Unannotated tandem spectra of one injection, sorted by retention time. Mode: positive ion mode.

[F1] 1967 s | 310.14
strong (>30%): 171.62 253.75 253.88 277.75 277.88 291.88 292.00 295.88
medium (5-30%): 120.88 138.75 157.62 183.50 221.75 223.62 249.75 263.75 279.88 296.00
weak (<5%): 169.62 197.75 250.75 259.75

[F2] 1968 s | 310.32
strong (>30%): 253.75 253.88 277.75 291.88
medium (5-30%): 120.88 138.75 157.62 157.75 171.62 183.62 221.62 223.75 249.75 249.88 295.88
weak (<5%): 143.62 169.62 169.75 197.62 211.75 259.75

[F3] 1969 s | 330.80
strong (>30%): 263.88 312.00 313.88
medium (5-30%): 122.75 140.75 239.88 264.00 281.88 282.00
weak (<5%): 295.75 299.88 300.00 310.75 329.00

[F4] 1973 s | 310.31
strong (>30%): 253.75 277.75 277.88 291.88 292.00
medium (5-30%): 120.88 138.75 157.62 171.62 183.62 211.62 221.62 223.62 249.88 259.75 295.88 296.00
weak (<5%): 143.62 169.50 209.62

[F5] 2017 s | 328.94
strong (>30%): 156.50 156.62 212.62 216.62 272.75 327.25
medium (5-30%): 110.62 128.75 132.75 138.62 157.75 184.62 234.88 258.62 268.62 268.75 271.62 280.88 283.25 309.88 311.25 312.00

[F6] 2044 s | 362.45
strong (>30%): 140.75 263.88 281.88 299.88 300.00 344.00
medium (5-30%): 122.88 123.88 310.00
weak (<5%): 139.75 258.75 342.88 360.25

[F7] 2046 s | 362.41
strong (>30%): 122.88 140.75 263.88 281.88 299.88 300.00 344.00
medium (5-30%): 141.75
weak (<5%): 139.88 258.75 310.00

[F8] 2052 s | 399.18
strong (>30%): 198.62 299.00 397.25
medium (5-30%): 164.75 197.38 224.75 230.88 270.88 300.00 300.12 339.12 363.12 379.25 381.25 383.38 399.38 399.50
weak (<5%): 141.38 226.88 297.50 311.00 349.00

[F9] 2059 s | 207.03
strong (>30%): 176.62
medium (5-30%): 108.75 122.75 135.62 148.62 150.88 160.62 165.75 177.88 178.62 188.62 204.88
weak (<5%): 110.88 120.62 123.75 132.75 151.88 175.50

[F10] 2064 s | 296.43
strong (>30%): 277.88
medium (5-30%): 118.75 120.88 157.62 157.75 179.88 183.62 185.62 225.62 239.75 239.88 263.75 279.88
weak (<5%): 138.75 162.75 213.75 225.75 276.38

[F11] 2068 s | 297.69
strong (>30%): 118.75 179.75 185.62 277.88 295.88
medium (5-30%): 106.88 120.88 126.75 152.62 153.62 157.62 160.75 162.75 178.75 194.62 211.62 212.75 213.62 227.75 237.75 239.75 296.00

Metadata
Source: Streptomyces coelicolor
Mass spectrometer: 6310 Ion Trap LC/MS
Study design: Compounds of interest were isolated from Streptomyces coelicolor strain M1152/R10 cultured in SPM medium. Fractions alpha, beta and gamma from extracts were analysed by LC-MS in positive mode. No replicated comparison is designed.
Preparation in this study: Culture extracts from 2 L or 6 day cultures, fractions analysed on 6310 Ion Trap LC/MS, positive mode.
Sample: fraction: gamma; strain: M1152/R10; method: positive mode, ion trap LC/MS; medium: SPM
Study: M1152/R10 alpha, beta, gamma 20170912
